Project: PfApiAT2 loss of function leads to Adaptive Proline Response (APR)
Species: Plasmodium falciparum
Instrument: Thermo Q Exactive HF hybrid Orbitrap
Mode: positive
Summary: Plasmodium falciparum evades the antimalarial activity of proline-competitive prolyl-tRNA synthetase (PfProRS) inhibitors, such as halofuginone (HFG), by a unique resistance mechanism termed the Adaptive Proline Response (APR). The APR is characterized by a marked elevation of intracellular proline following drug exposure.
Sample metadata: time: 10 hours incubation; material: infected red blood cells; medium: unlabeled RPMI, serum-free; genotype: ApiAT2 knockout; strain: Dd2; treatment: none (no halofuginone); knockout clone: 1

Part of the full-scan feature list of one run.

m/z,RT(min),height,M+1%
151.084,7.52,2.5e5,-
80.131,7.52,8.7e5,-
103.131,7.53,1.9e6,-
142.948,7.53,7.8e5,-
118.123,7.53,5.7e5,-
181.025,7.53,2.9e5,-
332.121,7.53,3.4e5,-
310.139,7.54,4.5e5,16
233.113,7.54,1.1e6,10
403.197,7.54,3.7e5,22
277.076,7.54,3.5e5,13
80.948,7.55,1.0e6,-
255.095,7.55,5.1e5,12
703.573,7.55,3.4e5,48
186.214,7.55,2.6e5,-
298.024,7.55,2.3e6,7
313.074,7.55,3.6e5,-
247.128,7.55,2.3e6,14
269.110,7.55,1.1e6,12
291.092,7.55,6.2e5,11
230.037,7.55,3.4e5,-
238.087,7.55,3.3e5,-
75.100,7.56,9.0e5,-
229.154,7.56,8.3e5,15
306.074,7.57,2.0e6,8
377.148,7.57,3.9e5,13
125.130,7.57,2.9e5,-
216.922,7.58,2.8e6,2
80.948,7.58,1.8e6,-
82.945,7.58,5.5e5,-
206.894,7.58,3.5e5,-
104.107,7.58,1.6e6,6
132.102,7.58,6.1e5,-
322.886,7.58,5.2e5,-
222.888,7.58,2.8e5,-
254.899,7.59,7.4e5,-
86.096,7.59,3.0e5,-
232.917,7.59,1.7e6,-
219.133,7.59,4.7e5,18
300.904,7.59,4.6e5,-
137.045,7.59,3.7e5,-
530.358,7.59,3.3e5,28
508.376,7.59,3.2e5,29
349.053,7.60,4.0e5,-
147.076,7.60,3.1e5,-
172.094,7.60,2.7e5,-
284.330,7.60,1.5e6,22
309.214,7.60,4.0e5,16
371.035,7.60,3.6e5,-
306.870,7.60,3.6e5,-
374.857,7.60,2.5e5,-
165.113,7.61,3.5e6,-
262.906,7.61,1.8e6,-
118.065,7.61,7.0e5,-
124.087,7.61,5.7e5,-
174.160,7.61,5.0e5,-
141.958,7.61,5.0e5,-
182.985,7.61,4.9e5,-
230.140,7.61,3.3e5,-
186.213,7.61,3.7e5,-
202.216,7.62,1.3e6,-
144.982,7.62,1.2e6,5
75.100,7.62,1.2e6,-
284.888,7.62,1.0e6,-
124.938,7.62,8.3e5,-
382.865,7.62,6.3e5,-
131.162,7.62,3.4e5,-
86.096,7.62,3.3e5,-
233.087,7.62,4.1e5,-
404.847,7.62,3.0e5,-
166.116,7.62,2.6e5,-
211.105,7.63,8.6e5,10
83.060,7.63,6.6e5,-
616.175,7.63,3.1e5,40
186.214,7.63,2.9e5,-
214.100,7.63,2.7e5,-
126.137,7.63,1.6e6,-
110.097,7.63,7.1e5,-
760.582,7.63,6.0e5,53
83.060,7.64,6.7e5,-
107.070,7.64,2.8e5,-
278.880,7.65,5.8e5,-
300.862,7.65,3.3e5,-
148.060,7.66,1.9e6,-
130.050,7.66,6.4e5,-
544.337,7.66,2.5e5,28
180.904,7.67,2.9e6,-
532.316,7.67,6.2e5,26
248.891,7.67,5.4e5,-
124.923,7.67,5.2e5,-
494.360,7.67,3.7e5,34
514.305,7.67,3.2e5,33
229.154,7.67,3.2e5,-
798.539,7.67,2.8e5,48
87.044,7.67,3.4e6,4
86.060,7.67,2.7e6,5
242.925,7.67,8.8e5,6
552.261,7.67,7.2e5,29
72.081,7.67,5.7e5,-
174.938,7.67,2.9e5,-
316.836,7.67,2.9e5,-
130.159,7.68,3.0e6,-
158.922,7.68,2.2e6,-
560.310,7.68,1.6e6,29
75.100,7.68,1.1e6,-
522.355,7.68,9.4e5,29
264.865,7.68,5.7e5,-
164.008,7.68,5.4e5,-
294.854,7.68,4.4e5,-
130.050,7.68,1.3e6,-
106.951,7.68,5.2e5,-
332.810,7.68,2.5e5,-
258.899,7.69,1.7e6,4
179.982,7.69,9.6e5,6
198.876,7.69,5.5e5,-
348.826,7.69,3.6e5,-
518.300,7.69,1.1e6,-
280.839,7.69,7.8e5,-
104.107,7.70,1.7e6,-
176.894,7.70,7.8e5,-
364.800,7.70,6.1e5,-
342.860,7.70,3.2e5,-
214.849,7.70,2.2e6,-
480.344,7.70,6.6e5,-
123.928,7.70,4.6e5,-
448.761,7.70,4.3e5,-
426.821,7.70,4.3e5,-
190.912,7.71,2.7e6,4
104.107,7.71,1.7e6,7
442.795,7.71,1.5e6,-
358.834,7.71,1.1e6,-
610.717,7.71,5.0e5,-
510.783,7.71,4.2e5,-
382.772,7.71,3.8e5,-
298.810,7.71,3.5e5,-
519.304,7.71,2.7e5,-
526.757,7.72,1.4e6,-
296.812,7.72,1.2e6,-
380.774,7.72,1.1e6,-
528.755,7.72,5.6e5,-
444.793,7.72,5.6e5,-
628.689,7.72,3.8e5,-
548.697,7.72,3.2e5,-
360.832,7.72,2.9e5,-
794.613,7.72,2.8e5,-
294.843,7.72,8.7e5,-
372.116,7.72,5.9e5,18
126.921,7.72,4.3e5,-
546.727,7.72,3.5e5,-
694.678,7.72,2.7e5,-
458.769,7.73,3.4e6,6
542.731,7.73,3.0e6,7
252.045,7.73,2.4e6,11
276.871,7.73,1.6e6,4
374.808,7.73,1.4e6,-
626.691,7.73,6.4e5,-
376.806,7.73,4.7e5,-
334.160,7.73,4.3e5,-
464.735,7.73,4.0e5,-
710.652,7.73,3.5e5,-
410.072,7.73,3.3e5,-
712.650,7.73,2.8e5,-
104.107,7.73,1.6e6,-
346.892,7.73,4.2e5,-
778.639,7.73,2.6e5,-
462.765,7.74,2.7e5,-
207.889,7.74,6.1e5,-
435.816,7.74,3.4e5,-
652.814,7.74,2.6e5,-
245.954,7.74,2.5e6,5
329.915,7.74,2.0e6,7
347.886,7.74,1.8e6,7
429.850,7.74,1.2e6,11
513.812,7.74,1.2e6,10
84.044,7.74,1.1e6,7
597.773,7.74,1.1e6,10
413.876,7.74,6.3e5,-
581.798,7.74,5.6e5,-
497.837,7.74,5.3e5,13
446.936,7.74,4.5e5,-
681.733,7.74,4.0e5,14
408.980,7.74,3.6e5,-
313.941,7.74,3.3e5,-
484.892,7.74,3.1e5,-
568.853,7.74,2.8e5,-
207.998,7.75,2.2e6,7
102.055,7.75,1.6e6,5
397.860,7.75,5.3e5,-
359.904,7.75,2.8e5,-
195.977,7.76,2.7e6,-
562.326,7.76,1.2e6,32
102.128,7.76,1.6e6,-
112.896,7.76,9.7e5,-
514.206,7.76,6.3e5,28
524.371,7.76,5.1e5,32
552.162,7.76,4.7e5,24
363.899,7.76,3.2e5,-
279.938,7.76,2.6e5,-
476.250,7.77,1.2e6,-
197.975,7.77,3.5e5,-
120.066,7.77,1.3e6,7
180.003,7.78,5.0e5,-
538.246,7.78,3.3e5,-
477.253,7.78,3.1e5,22
106.050,7.79,1.1e6,-
253.094,7.79,6.1e5,12
72.081,7.79,3.9e5,-
150.112,7.79,2.7e5,-
291.050,7.80,3.5e5,-
130.159,7.81,3.2e6,-
504.284,7.81,1.1e6,28
112.896,7.81,8.3e5,-
181.961,7.81,3.0e6,3
106.050,7.81,1.9e6,-
146.165,7.81,1.3e6,-
165.987,7.81,1.0e6,-
158.922,7.81,9.0e5,-
466.328,7.81,7.9e5,-
115.087,7.81,3.6e5,-
264.865,7.81,2.7e5,-
88.039,7.81,2.7e5,-
118.065,7.82,7.5e5,-
186.213,7.82,3.3e5,-
83.060,7.83,4.3e5,-
102.128,7.83,2.5e6,-
188.068,7.84,6.0e5,8
150.112,7.84,1.3e6,9
235.092,7.84,5.3e5,-
205.118,7.84,4.7e5,-
301.094,7.84,4.3e5,-
130.159,7.85,3.4e6,-
164.128,7.85,2.9e6,-
212.842,7.85,4.9e5,-
214.098,7.85,2.7e5,-
144.982,7.86,8.8e5,-
548.347,7.86,6.8e5,30
146.165,7.86,3.4e6,7
226.951,7.86,1.8e6,-
90.977,7.86,1.6e6,-
242.925,7.86,1.3e6,3
180.904,7.86,1.0e6,-
216.922,7.86,9.1e5,-
158.964,7.86,8.3e5,-
232.896,7.86,8.1e5,-
80.948,7.86,7.6e5,-
164.930,7.86,6.2e5,-
96.922,7.86,5.1e5,-
106.951,7.86,5.0e5,-
293.053,7.86,4.3e5,13
236.071,7.86,4.2e5,10
174.160,7.86,3.9e5,-
129.139,7.86,3.3e5,-
218.919,7.86,3.0e5,-
82.945,7.86,2.9e5,-
172.094,7.86,2.6e5,-
142.948,7.87,8.7e5,-
510.391,7.87,7.6e5,31
196.868,7.87,6.3e5,-
174.886,7.87,3.6e5,-
452.312,7.87,2.8e5,26
104.107,7.87,1.9e6,6
180.894,7.87,5.1e5,-
186.213,7.87,3.2e5,-
534.295,7.87,1.4e6,30
496.339,7.87,1.3e6,32
72.081,7.87,1.2e6,5
235.045,7.87,5.4e5,-
251.019,7.87,5.3e5,8
197.089,7.88,4.8e5,8
83.060,7.88,4.4e5,-
246.169,7.88,4.3e5,12
146.980,7.88,3.6e5,-
142.938,7.88,2.7e5,-
200.085,7.89,3.8e5,-
184.090,7.90,6.6e5,13
408.007,7.90,4.2e5,14
508.375,7.91,7.8e5,34
118.086,7.91,5.6e5,-
480.344,7.91,4.0e5,27
102.128,7.91,2.9e6,-
392.033,7.91,2.7e5,-
124.087,7.92,6.0e5,-
386.025,7.92,9.4e5,12
120.102,7.92,6.1e5,7
370.051,7.92,1.3e6,11
546.332,7.92,1.1e6,27
201.087,7.92,6.0e5,10
518.300,7.92,5.3e5,-
294.037,7.92,3.7e5,12
219.097,7.92,3.7e5,-
496.375,7.92,3.2e5,-
100.112,7.93,2.6e5,-
75.100,7.93,1.3e6,-
191.066,7.93,3.1e5,-
142.948,7.94,7.3e5,-
186.230,7.94,3.6e5,-
143.154,7.94,3.5e5,-
165.966,7.94,7.0e5,-
124.087,7.94,6.6e5,-
149.992,7.94,4.8e5,-
534.331,7.94,4.8e5,32
188.228,7.94,3.9e5,-
90.055,7.96,2.4e6,-
146.165,7.96,1.8e6,-
226.951,7.96,9.2e5,-
142.948,7.96,8.7e5,-
134.019,7.96,6.5e5,-
216.922,7.96,4.8e5,-
158.964,7.96,4.4e5,-
186.213,7.96,3.9e5,-
186.228,7.96,3.2e5,-
123.055,7.96,2.7e5,-
104.107,7.96,1.0e6,-
84.911,7.96,3.1e5,-
80.948,7.96,2.9e5,-
90.091,7.97,1.2e6,-
158.964,7.97,3.2e5,-
130.159,7.98,3.5e6,-
102.128,7.98,2.6e6,-
205.082,7.98,3.3e5,-
520.316,7.98,2.3e6,26
330.072,7.98,2.0e6,12
132.065,7.98,1.4e6,-
483.363,7.98,4.7e5,18
310.086,7.98,4.3e5,-
352.054,7.98,4.1e5,-
276.118,7.98,3.8e5,-
214.081,7.98,3.6e5,-
347.093,7.98,3.5e5,-
195.079,7.98,3.5e5,-
504.284,7.98,2.9e5,-
380.147,7.99,4.6e5,21
504.342,7.99,5.9e5,-
378.132,7.99,5.5e5,-
214.100,7.99,2.9e5,-
482.360,8.00,1.6e6,-
90.091,8.00,1.6e6,7
591.072,8.00,6.1e5,20
466.328,8.00,3.1e5,-
368.028,8.00,3.0e5,-
346.046,8.00,1.0e6,13
575.097,8.00,7.2e5,24
327.129,8.00,6.8e5,-
179.048,8.00,3.6e5,-
384.394,8.00,3.0e5,38
475.203,8.00,5.0e5,-
102.128,8.01,2.2e6,-
130.086,8.01,1.6e6,-
559.123,8.01,6.9e5,26
72.081,8.01,4.3e5,-
247.140,8.01,4.5e5,-
537.142,8.02,2.4e6,17
284.163,8.02,1.9e6,-
553.116,8.02,5.1e5,19
183.074,8.02,4.2e5,-
396.137,8.02,2.8e5,-
323.009,8.02,2.6e5,-
161.092,8.02,1.3e6,-
374.155,8.03,2.1e6,18
302.114,8.03,5.3e5,-
546.189,8.03,4.8e5,30
86.060,8.03,4.6e5,-
99.090,8.03,4.0e5,-
523.164,8.03,3.0e5,-
133.061,8.03,1.7e6,-
281.055,8.03,4.5e5,-
284.073,8.04,5.5e5,-
543.150,8.04,4.0e5,-
760.267,8.04,5.1e5,-
414.234,8.04,3.0e5,-
399.190,8.04,2.8e5,-
612.252,8.04,8.3e5,45
99.091,8.04,6.4e5,-
312.194,8.04,4.1e5,-
152.036,8.04,3.1e5,-
517.156,8.05,3.4e6,22
501.180,8.05,3.3e6,-
739.281,8.05,2.1e6,-
370.163,8.05,1.4e6,-
636.333,8.05,6.6e5,-
81.919,8.05,5.4e5,-
586.168,8.05,4.3e5,-
776.242,8.05,4.0e5,-
777.235,8.05,3.3e5,-
76.039,8.05,9.7e5,-
177.087,8.06,1.9e6,-
238.687,8.06,5.4e5,-
415.185,8.06,4.9e5,-
131.118,8.06,4.3e5,-
753.257,8.06,3.1e6,24
715.302,8.06,1.7e6,28
775.239,8.06,1.1e6,-
502.184,8.06,7.9e5,-
740.282,8.06,7.4e5,-
99.091,8.06,7.1e5,-
239.528,8.06,5.3e5,-
285.166,8.06,3.1e5,-
119.300,8.06,2.7e5,-
242.104,8.07,2.6e6,10
759.265,8.08,1.8e6,-
